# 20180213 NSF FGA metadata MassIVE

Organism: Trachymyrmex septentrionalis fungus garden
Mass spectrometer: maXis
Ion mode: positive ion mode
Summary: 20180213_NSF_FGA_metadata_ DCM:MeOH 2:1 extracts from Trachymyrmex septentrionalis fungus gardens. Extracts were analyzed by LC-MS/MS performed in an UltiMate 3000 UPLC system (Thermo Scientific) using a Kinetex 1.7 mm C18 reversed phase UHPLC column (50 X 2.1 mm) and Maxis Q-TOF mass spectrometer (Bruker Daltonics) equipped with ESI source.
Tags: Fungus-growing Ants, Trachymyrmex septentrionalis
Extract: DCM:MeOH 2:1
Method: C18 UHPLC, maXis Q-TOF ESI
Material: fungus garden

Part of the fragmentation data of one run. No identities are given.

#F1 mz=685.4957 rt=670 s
	125.1281 : 5
	218.1515 : 5
	223.0162 : 4
	301.2119 : 5
	319.2462 : 4
	344.3214 : 5
	364.3788 : 6
	402.3247 : 5
	521.4532 : 4
	617.4138 : 4
	617.5099 : 100
	618.5109 : 38
	619.5085 : 15
	643.4827 : 7
	666.5668 : 4
	682.5646 : 11
	683.4254 : 6
	683.5524 : 5

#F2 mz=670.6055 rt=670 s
	117.0673 : 7
	165.1267 : 10
	168.0918 : 12
	175.1428 : 9
	177.1482 : 8
	232.1585 : 10
	245.1122 : 7
	323.2872 : 7
	353.0097 : 8
	355.2653 : 8
	386.3399 : 45
	387.3488 : 23
	438.3340 : 7
	503.2550 : 10
	567.2211 : 8
	668.4567 : 11
	668.5602 : 13
	670.6075 : 100

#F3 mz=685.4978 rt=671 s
	142.1238 : 3
	194.0120 : 4
	259.1997 : 5
	279.0938 : 6
	327.2172 : 4
	332.2955 : 4
	385.3248 : 3
	402.3216 : 5
	402.3441 : 6
	501.7037 : 4
	505.3402 : 6
	519.3765 : 4
	617.5119 : 100
	618.5200 : 33
	619.5381 : 11
	643.4700 : 3
	682.5369 : 4
	682.5740 : 6

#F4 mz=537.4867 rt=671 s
	95.0868 : 7
	169.9877 : 4
	210.1834 : 6
	211.1538 : 4
	261.1640 : 9
	273.0122 : 7
	282.2729 : 8
	285.2036 : 7
	286.2958 : 4
	287.2782 : 5
	336.8130 : 4
	381.7911 : 7
	421.3491 : 5
	470.4820 : 5
	534.4367 : 4
	534.5041 : 11
	535.4836 : 4
	537.4807 : 100

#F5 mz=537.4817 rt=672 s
	132.0542 : 32
	167.0586 : 42
	179.1818 : 63
	203.9914 : 57
	217.7903 : 37
	282.2826 : 75
	310.3132 : 100
	317.2777 : 41
	327.2969 : 45
	341.2653 : 51
	415.8057 : 54
	451.4344 : 31
	488.3188 : 36
	494.4057 : 40
	495.4729 : 40
	535.3023 : 43
	535.3773 : 41
	535.4414 : 37

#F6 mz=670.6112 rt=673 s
	95.0824 : 36
	123.1239 : 49
	157.1004 : 40
	205.1560 : 30
	222.1819 : 30
	222.1972 : 36
	285.2206 : 32
	375.2851 : 30
	386.3342 : 100
	387.3515 : 81
	388.3492 : 33
	403.3372 : 29
	468.4316 : 29
	513.2960 : 27
	601.4671 : 31
	631.4625 : 32
	652.5690 : 27
	654.4294 : 28

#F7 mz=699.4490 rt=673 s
	177.1653 : 16
	182.1164 : 9
	208.1004 : 9
	246.1149 : 9
	271.2448 : 10
	316.1927 : 8
	365.3438 : 8
	438.2394 : 9
	530.3151 : 9
	561.4825 : 11
	577.5175 : 8
	598.4978 : 12
	635.4078 : 10
	696.0706 : 8
	696.1114 : 10
	696.4501 : 16
	697.6344 : 11
	699.4409 : 100

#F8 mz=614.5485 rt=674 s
	150.1374 : 15
	187.1549 : 17
	189.1865 : 15
	238.2164 : 19
	243.0360 : 15
	264.1068 : 19
	311.3025 : 20
	313.1935 : 16
	330.2813 : 38
	364.3684 : 16
	386.3429 : 42
	388.3450 : 22
	497.3499 : 16
	545.4461 : 15
	612.3788 : 22
	612.4113 : 20
	612.5385 : 41
	614.5456 : 100

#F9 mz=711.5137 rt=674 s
	144.0983 : 6
	236.1561 : 9
	327.2247 : 5
	343.2166 : 4
	454.3574 : 5
	472.3623 : 8
	472.3926 : 5
	474.3781 : 17
	474.4493 : 6
	475.3918 : 4
	643.5273 : 100
	644.4659 : 4
	644.5299 : 54
	645.5324 : 10
	707.5892 : 5
	708.5247 : 20
	708.5895 : 8
	709.5348 : 11

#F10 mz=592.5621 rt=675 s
	114.0918 : 10
	123.1139 : 6
	128.0718 : 7
	143.1290 : 6
	157.1498 : 7
	177.1669 : 8
	282.2848 : 14
	308.2970 : 10
	309.3034 : 10
	310.3178 : 13
	336.3274 : 37
	337.3355 : 9
	364.3593 : 100
	365.3574 : 37
	366.3818 : 9
	380.1903 : 6
	590.5312 : 9
	590.6143 : 8

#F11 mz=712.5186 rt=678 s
	129.0930 : 6
	139.0534 : 5
	236.1471 : 16
	265.1570 : 9
	301.1734 : 6
	456.3596 : 6
	472.3616 : 7
	473.3762 : 5
	474.3732 : 15
	475.3655 : 13
	643.5283 : 100
	644.5275 : 48
	645.5266 : 15
	708.7014 : 6
	709.5560 : 7
	709.6107 : 7
	710.5015 : 6
	710.5804 : 34

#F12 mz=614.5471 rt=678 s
	163.0339 : 6
	247.1714 : 8
	257.2252 : 6
	298.2339 : 7
	306.2615 : 8
	330.2745 : 42
	331.2781 : 10
	332.2932 : 6
	334.3156 : 6
	358.3053 : 45
	359.3058 : 18
	362.3378 : 15
	386.3346 : 29
	387.3400 : 14
	388.3541 : 10
	569.5042 : 6
	612.5221 : 14
	614.5428 : 100
